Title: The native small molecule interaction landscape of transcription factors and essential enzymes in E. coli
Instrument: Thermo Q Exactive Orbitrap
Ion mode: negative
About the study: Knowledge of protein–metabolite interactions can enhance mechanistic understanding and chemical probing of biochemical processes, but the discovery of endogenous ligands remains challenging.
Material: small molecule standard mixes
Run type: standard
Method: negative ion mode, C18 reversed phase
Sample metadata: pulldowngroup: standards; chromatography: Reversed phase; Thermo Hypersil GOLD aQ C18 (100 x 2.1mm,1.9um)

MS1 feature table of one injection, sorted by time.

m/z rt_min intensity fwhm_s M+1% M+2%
257.049 0.83 2.5e4 53 - -
322.908 0.83 2.3e4 21 - -
452.778 0.83 2.3e4 12 - -
191.054 0.83 2.0e4 16 - -
486.783 0.83 1.8e4 16 - -
283.930 0.83 1.4e4 23 - -
291.880 0.83 1.3e4 13 - -
480.808 0.83 1.2e4 12 - -
169.013 0.83 1.1e4 51 - -
204.030 0.84 1.1e5 16 - -
317.009 0.84 7.6e4 6 - -
189.066 0.84 5.0e4 4 - -
364.848 0.84 4.4e4 24 - -
243.992 0.84 3.8e4 9 - -
235.072 0.84 3.7e4 4 - -
289.015 0.84 3.5e4 4 - -
271.004 0.84 3.4e4 4 - -
249.052 0.84 3.3e4 4 - -
318.018 0.84 2.9e4 4 - -
267.063 0.84 2.6e4 4 - -
158.027 0.84 2.4e4 8 - -
393.083 0.84 2.3e4 17 - -
234.065 0.84 2.3e4 4 - -
301.032 0.84 2.1e4 4 - -
390.978 0.84 1.9e4 4 - -
336.853 0.84 1.8e4 19 - -
276.884 0.84 1.7e4 27 - -
269.049 0.84 1.7e4 18 - -
249.904 0.84 1.5e4 18 - -
171.065 0.84 1.5e4 39 - -
324.906 0.84 1.4e4 16 - -
279.921 0.84 1.4e4 18 - -
263.093 0.84 1.3e4 9 - -
154.022 0.84 1.2e4 25 - -
243.033 0.84 1.2e4 56 - -
386.836 0.86 5.2e4 130 - -
236.979 0.86 3.0e4 15 - -
394.844 0.86 2.4e4 24 - -
388.832 0.86 2.0e4 18 - -
291.087 0.86 1.6e4 9 - -
442.794 0.86 1.4e4 16 - -
316.898 0.86 1.3e4 31 - -
426.816 0.86 1.2e4 17 - -
155.034 0.88 5.2e4 63 - -
277.029 0.88 4.7e4 6 - -
212.937 0.88 2.3e4 131 - -
408.805 0.88 1.2e4 6 - -
289.036 0.88 1.1e4 8 - -
150.937 0.90 6.9e4 161 - -
234.992 0.90 4.8e4 17 - -
266.951 0.90 4.2e4 39 - -
293.016 0.90 3.1e4 23 - -
298.874 0.90 3.0e4 117 - -
280.998 0.90 2.6e4 19 - -
380.811 0.90 2.0e4 100 - -
250.972 0.90 1.7e4 11 - -
458.788 0.90 1.6e4 17 - -
532.755 0.90 1.2e4 13 - -
292.983 0.90 1.1e4 12 - -
309.997 0.90 9.1e3 9 - -
192.981 0.92 5.8e4 16 - -
228.915 0.92 4.5e4 151 - -
270.959 0.92 3.0e4 14 - -
308.961 0.92 2.8e4 14 - -
159.065 0.92 2.6e4 67 - -
336.956 0.92 2.1e4 17 - -
515.119 0.92 1.4e4 14 - -
247.889 0.92 1.4e4 19 - -
254.982 0.92 1.2e4 10 - -
428.792 0.92 1.2e4 25 - -
224.906 0.94 1.0e5 132 - -
330.879 0.94 2.8e4 48 - -
204.999 0.94 2.8e4 18 - -
306.963 0.94 2.8e4 18 - -
402.830 0.94 2.6e4 35 - -
219.015 0.94 2.2e4 14 - -
278.967 0.94 2.0e4 13 - -
239.900 0.94 1.7e4 44 - -
261.034 0.94 1.5e4 4 - -
230.948 0.94 1.5e4 103 - -
286.906 0.94 1.4e4 18 - -
284.873 0.94 1.2e4 14 - -
297.862 0.94 1.2e4 8 - -
299.950 0.94 1.1e4 19 - -
540.760 0.94 1.0e4 9 - -
384.821 0.94 1.0e4 11 - -
185.081 0.94 9.3e3 7 - -
302.884 0.96 3.4e4 63 - -
418.808 0.96 3.0e4 28 - -
396.788 0.96 1.8e4 19 - -
182.905 0.96 1.2e4 55 - -
269.884 0.96 1.1e4 16 - -
282.913 0.96 1.0e4 14 - -
398.821 0.96 9.8e3 12 - -
213.149 0.96 9.4e3 22 - -
241.933 0.96 8.3e3 17 - -
358.841 0.97 5.4e4 91 - -
160.935 0.97 3.7e4 39 - -
173.957 0.97 3.3e4 118 - -
360.837 0.97 1.7e4 86 - -
186.914 0.97 1.4e4 54 - -
246.901 0.97 1.2e4 12 - -
195.905 0.97 1.1e4 30 - -
217.905 0.97 1.1e4 18 - -
284.893 0.97 1.1e4 12 - -
208.911 0.97 8.7e3 21 - -
261.896 0.97 8.5e3 8 - -
164.939 0.99 1.2e5 130 - -
168.948 0.99 6.6e4 126 - -
238.912 0.99 2.3e4 42 - -
278.942 0.99 1.8e4 46 - -
436.818 0.99 1.7e4 17 - -
232.937 0.99 1.6e4 45 - -
324.853 0.99 1.5e4 71 - -
359.840 0.99 1.2e4 8 - -
240.898 0.99 1.1e4 20 - -
410.802 0.99 1.0e4 9 - -
462.817 0.99 9.7e3 10 - -
356.921 0.99 7.5e3 13 - -
186.022 1.01 1.8e4 7 - -
194.905 1.03 6.6e4 34 - -
190.918 1.03 2.8e4 116 - -
330.921 1.03 1.9e4 38 - -
165.018 1.03 1.8e4 44 - -
176.894 1.03 1.5e4 29 - -
214.934 1.03 9.8e3 20 - -
327.004 1.03 8.4e3 17 - -
304.863 1.03 8.3e3 8 - -
331.046 1.03 8.2e3 14 - -
260.932 1.03 7.9e3 7 - -
225.040 1.05 4.4e4 17 - -
250.948 1.05 1.9e4 35 - -
382.844 1.05 8.8e3 11 - -
208.944 1.05 8.4e3 8 - -
233.924 1.05 7.9e3 15 - -
406.904 1.07 2.4e4 19 - -
232.924 1.09 5.2e4 36 - -
234.920 1.09 3.0e4 49 - -
258.906 1.09 2.9e4 144 - -
214.926 1.09 2.2e4 50 - -
230.911 1.09 2.1e4 80 - -
256.923 1.09 1.8e4 55 - -
238.900 1.09 1.3e4 29 - -
392.842 1.10 7.6e3 6 - -
242.943 1.12 1.4e4 17 - -
290.879 1.12 1.3e4 19 - -
488.811 1.12 9.0e3 9 - -
440.810 1.12 8.7e3 20 - -
188.954 1.12 8.5e3 18 - -
150.982 1.12 7.4e3 18 - -
328.925 1.14 2.7e4 36 - -
214.948 1.14 2.5e4 19 - -
316.911 1.14 2.0e4 61 - -
346.056 1.14 1.7e4 34 - -
160.892 1.14 1.4e4 41 - -
318.873 1.14 1.3e4 15 - -
428.877 1.14 1.2e4 35 - -
194.939 1.14 1.1e4 18 - -
306.876 1.14 8.4e3 13 - -
161.893 1.14 8.2e3 14 - -
374.831 1.14 8.0e3 14 - -
266.932 1.14 7.7e3 11 - -
287.876 1.14 6.8e3 7 - -
240.945 1.14 6.7e3 7 - -
197.027 1.14 5.9e3 7 - -
312.880 1.16 3.3e4 22 - -
348.883 1.16 3.2e4 30 - -
292.894 1.16 3.0e4 32 - -
288.917 1.16 3.0e4 74 - -
320.889 1.16 2.9e4 68 - -
162.967 1.16 2.7e4 30 - -
371.538 1.16 2.3e4 58 - -
190.930 1.16 2.0e4 36 - -
218.925 1.16 1.9e4 33 - -
260.922 1.16 1.9e4 95 - -
272.939 1.16 1.7e4 46 - -
398.867 1.16 1.4e4 46 - -
246.920 1.16 1.3e4 18 - -
426.862 1.16 1.2e4 28 - -
200.965 1.16 1.1e4 21 - -
184.937 1.16 1.1e4 21 - -
216.949 1.16 1.0e4 19 - -
476.827 1.16 8.3e3 7 - -
270.882 1.16 7.3e3 16 - -
201.113 1.16 7.1e3 8 - -
360.901 1.16 6.9e3 9 - -
156.942 1.18 3.1e4 48 - -
162.893 1.18 2.2e4 45 - -
376.878 1.18 1.9e4 13 - -
284.885 1.18 1.7e4 31 - -
398.834 1.18 1.5e4 17 - -
186.953 1.18 1.3e4 36 - -
300.934 1.18 1.3e4 35 - -
176.928 1.18 1.2e4 12 - -
244.944 1.18 1.2e4 17 - -
344.907 1.18 1.1e4 14 - -
164.895 1.18 9.0e3 19 - -
478.842 1.18 8.7e3 10 - -
448.799 1.18 8.4e3 12 - -
522.818 1.18 8.3e3 9 - -
166.923 1.18 7.4e3 11 - -
332.906 1.20 1.7e4 57 - -
296.883 1.20 1.4e4 25 - -
256.890 1.21 2.6e4 28 - -
282.909 1.21 1.0e4 9 - -
156.894 1.21 1.0e4 28 - -
314.885 1.21 9.5e3 10 - -
410.802 1.21 9.2e3 7 - -
264.899 1.23 2.0e4 50 - -
462.865 1.23 7.0e3 11 - -
159.893 1.25 1.2e4 26 - -
172.969 1.25 8.2e3 15 - -
402.850 1.27 8.4e3 20 - -
346.836 1.29 9.2e3 12 - -
438.814 1.29 8.9e3 26 - -
504.788 1.29 8.7e3 13 - -
271.065 1.31 2.6e4 71 - -
316.890 1.31 1.5e4 35 - -
410.871 1.31 1.4e4 13 - -
404.914 1.31 1.3e4 10 - -
260.932 1.31 9.9e3 15 - -
199.133 1.31 8.0e3 23 - -
390.919 1.32 1.2e5 7 18 34
354.916 1.32 9.7e4 7 - -
418.913 1.32 9.5e4 5 19 30
362.923 1.32 9.0e4 8 16 49
378.901 1.32 8.7e4 7 - -
242.962 1.32 8.3e4 7 - -
404.880 1.32 7.9e4 7 - -
372.921 1.32 6.5e4 7 - -
316.931 1.32 6.4e4 7 - -
526.921 1.32 6.2e4 4 - -
344.926 1.32 6.0e4 7 - -
260.960 1.32 5.9e4 7 - -
225.960 1.32 5.7e4 7 - -
258.927 1.32 4.3e4 5 - -
384.943 1.32 4.0e4 7 - -
224.971 1.32 3.9e4 7 - -
394.895 1.32 3.6e4 8 - -
536.873 1.32 3.0e4 4 - -
456.245 1.32 2.8e4 7 - -
464.952 1.32 2.8e4 4 - -
336.925 1.32 2.6e4 8 - -
482.911 1.32 2.5e4 4 - -
328.948 1.32 2.5e4 5 - -
464.936 1.32 2.5e4 4 - -
223.973 1.32 2.5e4 7 - -
400.921 1.32 2.2e4 7 - -
356.948 1.32 2.0e4 5 - -
275.943 1.32 1.9e4 5 - -
422.890 1.32 1.9e4 4 - -
336.958 1.32 1.8e4 5 - -
197.965 1.32 1.8e4 5 - -
402.917 1.32 1.8e4 11 - -
438.886 1.32 1.8e4 4 - -
474.884 1.32 1.7e4 5 - -
240.033 1.32 1.7e4 5 - -
262.957 1.32 1.5e4 4 - -
506.842 1.32 1.5e4 5 - -
508.858 1.32 1.4e4 5 - -
472.868 1.32 1.2e4 5 - -
330.946 1.32 1.1e4 4 - -
441.130 1.32 1.1e4 13 - -
224.950 1.32 1.1e4 5 - -
386.852 1.32 1.1e4 28 - -
334.961 1.34 9.6e4 5 - -
334.929 1.34 7.3e4 7 - -
278.934 1.34 4.5e4 7 - -
338.938 1.34 3.9e4 7 - -
408.892 1.34 2.4e4 8 - -
300.953 1.34 1.9e4 9 - -
348.944 1.34 1.8e4 5 - -
349.869 1.34 1.3e4 5 - -
566.757 1.34 1.2e4 13 - -
212.900 1.34 9.5e3 36 - -
331.046 1.34 7.6e3 8 - -
284.873 1.34 7.6e3 13 - -
220.061 1.36 4.4e4 16 - -
250.987 1.36 2.5e4 19 - -
162.954 1.36 9.8e3 20 - -
304.880 1.38 1.8e4 105 - -
247.889 1.38 9.5e3 11 - -
352.951 1.40 8.8e3 19 - -
350.034 1.42 2.6e4 7 - -
289.036 1.42 9.4e3 17 - -
185.081 1.42 8.7e3 35 - -
418.859 1.42 7.2e3 9 - -
306.052 1.43 1.0e5 6 - -
380.053 1.43 8.9e4 6 - -
436.010 1.43 8.0e4 6 - -
318.070 1.43 7.2e4 6 - -
464.005 1.43 6.7e4 6 - -
350.010 1.43 5.4e4 6 - -
408.015 1.43 4.2e4 6 - -
378.005 1.43 3.7e4 4 - -
290.075 1.43 3.6e4 7 - -
328.072 1.43 3.2e4 4 - -
364.075 1.43 2.7e4 4 - -
160.062 1.43 2.6e4 6 - -
364.043 1.43 2.3e4 4 - -
190.004 1.43 1.5e4 4 - -
384.030 1.43 1.5e4 4 - -
221.972 1.43 1.2e4 21 - -
246.920 1.43 9.3e3 12 - -
322.926 1.43 7.1e3 6 - -
333.041 1.45 5.0e4 6 - -
380.020 1.45 3.4e4 6 - -
160.040 1.45 3.0e4 7 - -
333.062 1.45 2.7e4 30 - -
305.046 1.45 1.9e4 4 - -
320.067 1.45 1.9e4 4 - -
394.036 1.45 1.5e4 4 - -
214.909 1.45 8.1e3 11 - -
245.009 1.47 1.1e4 21 - -
376.847 1.47 9.9e3 33 - -
515.120 1.49 4.7e4 17 26 -
181.007 1.49 3.1e4 6 - -
242.943 1.49 8.1e3 7 - -
266.090 1.53 1.1e4 21 - -
514.777 1.54 1.5e4 11 - -
196.927 1.54 1.1e4 14 - -
277.900 1.54 9.3e3 7 - -
364.098 1.54 8.6e3 18 - -
238.907 1.56 3.0e4 99 - -
388.832 1.56 1.5e4 30 - -
418.827 1.56 1.5e4 19 - -
448.799 1.56 1.2e4 8 - -
398.835 1.56 1.0e4 16 - -
470.788 1.56 9.0e3 9 - -
161.979 1.56 7.8e3 8 - -
437.146 1.58 3.3e4 10 - -
378.120 1.58 1.4e4 21 - -
502.761 1.58 1.3e4 19 - -
252.946 1.58 9.1e3 8 - -
194.939 1.58 7.6e3 6 - -
368.045 1.60 3.5e4 6 - -
344.860 1.60 1.3e4 22 - -
412.816 1.60 1.2e4 33 - -
208.911 1.60 1.1e4 23 - -
259.119 1.60 9.6e3 11 - -
456.787 1.60 9.4e3 17 - -
410.839 1.60 9.0e3 17 - -
263.902 1.60 8.9e3 8 - -
285.080 1.62 8.3e4 64 - -
192.030 1.62 3.3e4 4 - -
240.903 1.62 1.2e4 74 - -
393.047 1.62 1.1e4 7 - -
253.072 1.64 5.1e4 18 - -
301.029 1.64 2.1e4 9 - -
224.927 1.64 1.9e4 94 - -
382.806 1.64 1.6e4 56 - -
230.985 1.64 1.1e4 21 - -
350.921 1.64 9.2e3 20 - -
462.816 1.66 1.2e4 10 - -
288.902 1.66 1.2e4 55 - -
380.863 1.66 9.8e3 9 - -
330.861 1.66 9.4e3 11 - -
314.922 1.66 9.2e3 7 - -
286.084 1.67 1.2e4 45 - -
428.812 1.67 1.1e4 7 - -
286.880 1.67 1.1e4 20 - -
362.833 1.67 9.2e3 8 - -
428.877 1.67 9.0e3 12 - -
174.019 1.69 1.2e5 7 10 -
541.114 1.69 3.6e4 23 - -
219.063 1.69 2.6e4 4 - -
495.109 1.69 2.5e4 20 - -
300.870 1.69 1.3e4 54 - -
494.807 1.69 1.1e4 19 - -
183.102 1.69 1.1e4 23 - -
568.757 1.69 1.1e4 9 - -
479.131 1.71 1.8e4 22 - -
376.878 1.71 1.3e4 31 - -
164.998 1.71 8.8e3 48 - -
368.045 1.75 5.5e4 6 - -
350.034 1.75 3.0e4 6 - -
358.894 1.75 1.1e4 22 - -
514.778 1.75 1.1e4 6 - -
532.755 1.75 1.1e4 21 - -
382.060 1.77 4.6e4 6 - -
305.067 1.77 3.9e4 15 - -
268.029 1.77 2.6e4 4 - -
303.051 1.77 1.5e4 37 - -
420.804 1.77 1.4e4 89 - -
270.077 1.77 1.4e4 4 - -
162.019 1.77 1.3e4 30 - -
477.814 1.77 1.0e4 12 - -
231.066 1.79 7.0e4 14 20 -
159.081 1.79 5.3e4 16 - -
361.024 1.79 1.6e4 14 - -
488.812 1.79 1.2e4 20 - -
372.875 1.79 9.7e3 6 - -
333.030 1.80 1.4e4 9 - -
263.911 1.80 1.1e4 53 - -
438.973 1.82 5.4e4 4 - -
315.025 1.82 5.4e4 4 - -
343.020 1.82 4.4e4 4 - -
440.973 1.82 4.0e4 4 - -
396.998 1.82 3.8e4 4 - -
412.979 1.82 2.6e4 4 - -
